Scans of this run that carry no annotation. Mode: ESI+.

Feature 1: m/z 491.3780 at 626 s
Ion m/z = 491.376, 489.360, 488.337, 449.338, 352.797, 351.187, 332.260, 270.244, 242.281, 242.248, 229.121, 228.979, 177.112, 156.051
Height = 965, 571, 394, 313, 326, 347, 326, 320, 843, 999, 340, 347, 333, 299

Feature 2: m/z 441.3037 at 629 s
Ion m/z = 441.297, 438.403, 413.794, 400.785, 376.320, 371.164, 306.898, 226.955, 214.253, 200.008, 189.018, 160.087, 105.068, 100.078
Height = 999, 70, 82, 79, 103, 74, 93, 98, 137, 77, 79, 77, 72, 75

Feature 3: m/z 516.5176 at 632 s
Ion m/z = 513.417, 512.806, 509.799, 475.794, 337.957, 321.237, 320.225, 319.215, 254.285, 244.215, 238.148, 237.136, 226.954, 63.900
Height = 568, 477, 513, 440, 449, 431, 999, 706, 504, 467, 431, 477, 815, 458

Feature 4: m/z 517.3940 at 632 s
Ion m/z = 515.361, 514.418, 497.480, 453.470, 451.350, 429.334, 352.294, 319.224, 277.141, 270.309, 261.775, 242.918, 237.175, 202.118
Height = 321, 193, 222, 177, 181, 275, 201, 999, 181, 177, 185, 214, 197, 189

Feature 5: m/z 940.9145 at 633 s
Ion m/z = 938.699, 936.529, 756.494, 661.208, 524.604, 523.595, 522.677, 522.591, 515.756, 421.326, 362.923, 226.948, 158.963, 62.030
Height = 87, 78, 76, 81, 191, 596, 78, 999, 83, 76, 98, 160, 129, 86

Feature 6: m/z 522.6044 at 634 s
Ion m/z = 520.580, 505.437, 481.511, 465.501, 463.031, 388.854, 369.752, 361.373, 272.323, 271.314, 270.314, 268.095, 184.889, 139.107
Height = 235, 129, 176, 115, 115, 145, 117, 131, 190, 185, 999, 133, 172, 127

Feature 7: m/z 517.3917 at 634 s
Ion m/z = 517.388, 515.540, 515.357, 470.871, 452.370, 441.295, 333.207, 319.224, 311.927, 243.935, 230.193, 226.955, 107.972, 98.983
Height = 999, 155, 173, 106, 106, 100, 94, 305, 106, 136, 90, 90, 98, 98

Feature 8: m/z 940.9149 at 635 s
Ion m/z = 937.633, 685.476, 670.521, 650.725, 574.398, 523.602, 522.595, 520.578, 498.912, 465.214, 441.302, 368.223, 226.950, 130.155
Height = 79, 79, 75, 82, 79, 510, 999, 79, 90, 77, 110, 74, 156, 79

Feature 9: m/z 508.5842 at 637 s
Ion m/z = 508.582, 487.922, 469.069, 443.881, 442.297, 441.291, 339.302, 314.743, 273.842, 270.331, 255.302, 166.082, 158.966, 147.120
Height = 999, 83, 76, 60, 81, 300, 59, 83, 60, 84, 71, 60, 61, 59

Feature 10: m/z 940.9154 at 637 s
Ion m/z = 906.159, 776.087, 667.242, 533.311, 525.609, 524.600, 523.604, 522.595, 473.320, 421.344, 413.267, 307.253, 156.987, 137.131
Height = 60, 59, 60, 66, 71, 113, 396, 999, 63, 62, 59, 74, 59, 62

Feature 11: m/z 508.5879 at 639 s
Ion m/z = 508.584, 505.363, 442.301, 441.299, 396.712, 395.352, 306.895, 297.169, 285.286, 270.321, 226.959, 162.017, 133.106, 121.107
Height = 999, 66, 210, 289, 67, 62, 58, 59, 60, 105, 72, 68, 60, 58

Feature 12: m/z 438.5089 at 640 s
Ion m/z = 417.701, 399.315, 391.448, 371.155, 360.309, 319.141, 310.121, 272.188, 245.075, 242.279, 236.833, 214.254, 182.005, 163.194
Height = 758, 661, 661, 661, 741, 725, 838, 999, 773, 645, 806, 773, 886, 822

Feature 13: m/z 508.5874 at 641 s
Ion m/z = 508.580, 506.602, 442.299, 441.298, 432.091, 419.312, 367.163, 352.882, 347.126, 324.323, 285.292, 256.294, 195.107, 184.895
Height = 999, 80, 201, 411, 87, 71, 70, 67, 79, 83, 82, 67, 67, 70

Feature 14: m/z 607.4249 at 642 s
Ion m/z = 607.416, 605.481, 604.724, 582.992, 538.467, 537.461, 496.294, 495.293, 383.170, 281.182, 249.915, 226.974, 226.943, 93.071
Height = 999, 46, 31, 32, 35, 49, 62, 205, 56, 35, 30, 32, 34, 30

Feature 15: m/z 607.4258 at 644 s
Ion m/z = 607.418, 605.413, 605.356, 496.300, 495.293, 433.270, 430.929, 409.717, 349.230, 290.797, 226.952, 209.153, 201.124, 111.044
Height = 999, 16, 20, 88, 212, 15, 17, 18, 25, 19, 23, 15, 16, 29

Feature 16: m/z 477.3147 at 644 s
Ion m/z = 477.310, 475.329, 475.084, 457.546, 435.348, 391.932, 372.656, 282.773, 270.319, 256.273, 242.294, 223.242, 155.019, 151.143
Height = 999, 576, 369, 459, 423, 360, 351, 351, 342, 360, 360, 342, 423, 396

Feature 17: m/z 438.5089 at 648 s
Ion m/z = 435.344, 394.390, 390.998, 371.164, 366.373, 357.104, 274.020, 260.052, 242.285, 188.151, 161.053, 128.111, 83.871, 81.048
Height = 571, 367, 340, 455, 340, 598, 347, 326, 999, 360, 333, 360, 408, 374

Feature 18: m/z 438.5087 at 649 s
Ion m/z = 438.503, 435.341, 419.243, 396.991, 376.330, 371.150, 284.130, 242.288, 235.072, 221.044, 214.255, 212.268, 207.167, 173.001
Height = 999, 55, 26, 26, 29, 49, 26, 36, 32, 29, 26, 33, 27, 25

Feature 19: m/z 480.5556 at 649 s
Ion m/z = 480.548, 478.260, 477.421, 442.312, 441.905, 441.298, 422.152, 301.217, 256.269, 227.953, 226.950, 208.211, 206.108, 142.936
Height = 999, 87, 98, 135, 74, 328, 108, 80, 138, 92, 85, 79, 85, 89

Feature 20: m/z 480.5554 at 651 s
Ion m/z = 480.549, 477.302, 460.331, 441.303, 362.143, 305.213, 284.295, 254.153, 228.257, 228.049, 208.196, 203.982, 189.856, 158.966
Height = 999, 70, 53, 112, 61, 51, 48, 51, 50, 62, 52, 57, 56, 54

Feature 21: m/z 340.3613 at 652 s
Ion m/z = 340.357, 338.344, 321.317, 312.327, 303.290, 298.708, 264.313, 263.185, 261.898, 255.261, 184.887, 147.169, 87.043, 79.986
Height = 999, 171, 140, 71, 70, 93, 70, 68, 85, 80, 73, 70, 66, 76

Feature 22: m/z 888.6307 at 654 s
Ion m/z = 885.625, 884.673, 884.611, 870.550, 611.272, 610.271, 591.259, 550.256, 549.259, 494.563, 473.222, 456.314, 455.315, 414.769
Height = 164, 104, 95, 103, 111, 131, 209, 123, 140, 122, 106, 238, 999, 115

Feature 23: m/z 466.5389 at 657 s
Ion m/z = 464.529, 332.257, 315.282, 290.182, 270.025, 266.031, 261.124, 255.061, 225.837, 209.111, 208.096, 187.884, 169.132, 121.122
Height = 610, 610, 610, 623, 714, 662, 714, 623, 662, 584, 999, 584, 792, 571

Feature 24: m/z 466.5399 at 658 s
Ion m/z = 463.373, 446.536, 411.092, 329.319, 263.174, 248.136, 244.007, 220.104, 215.165, 208.088, 175.035, 170.029, 159.009, 107.942
Height = 807, 403, 568, 413, 376, 504, 678, 440, 486, 999, 440, 403, 477, 385

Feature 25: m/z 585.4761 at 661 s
Ion m/z = 585.472, 583.881, 583.379, 555.346, 544.546, 389.253, 351.354, 316.054, 308.304, 306.841, 226.956, 200.145, 184.886, 158.964
Height = 999, 115, 121, 106, 125, 102, 106, 111, 132, 121, 142, 100, 153, 111

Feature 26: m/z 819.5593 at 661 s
Ion m/z = 817.673, 817.573, 669.946, 640.757, 550.480, 465.966, 456.320, 455.314, 453.285, 320.870, 315.884, 294.938, 226.949, 158.966
Height = 415, 999, 503, 421, 734, 421, 523, 816, 401, 455, 394, 843, 952, 843

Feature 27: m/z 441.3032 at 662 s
Ion m/z = 441.298, 439.505, 439.374, 438.502, 407.244, 386.126, 358.124, 356.003, 244.767, 242.295, 215.262, 214.251, 195.961, 107.083
Height = 999, 195, 14, 279, 17, 15, 14, 16, 21, 16, 15, 16, 14, 15

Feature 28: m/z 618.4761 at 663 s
Ion m/z = 616.539, 616.469, 616.374, 615.480, 551.485, 550.477, 550.363, 522.597, 442.307, 368.319, 359.264, 344.236, 227.130, 133.977
Height = 115, 115, 110, 90, 214, 999, 76, 76, 80, 76, 102, 93, 78, 78

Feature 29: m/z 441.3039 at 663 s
Ion m/z = 439.696, 439.471, 435.774, 418.754, 381.089, 371.391, 371.251, 347.867, 240.982, 219.883, 203.077, 168.132, 150.075, 133.021
Height = 580, 999, 634, 580, 621, 756, 608, 567, 594, 594, 796, 580, 554, 594

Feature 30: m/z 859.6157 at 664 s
Ion m/z = 823.227, 789.743, 781.681, 605.552, 580.482, 443.409, 442.408, 441.405, 393.392, 311.997, 301.220, 227.003, 198.135, 159.007
Height = 91, 95, 74, 74, 107, 78, 274, 999, 89, 76, 76, 114, 71, 78

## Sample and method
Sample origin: Cyanobacteria
MS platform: maXis
Study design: A collection of cyanobacterial samples (plate 31) analysed by LC-MS/MS on a maXis instrument for GNPS molecular networking. Runs are fractions or extracts of different cyanobacterial strains, with no designed comparison between conditions.
Method: maXis instrument
Project: Cyanobacterial collection Plate31
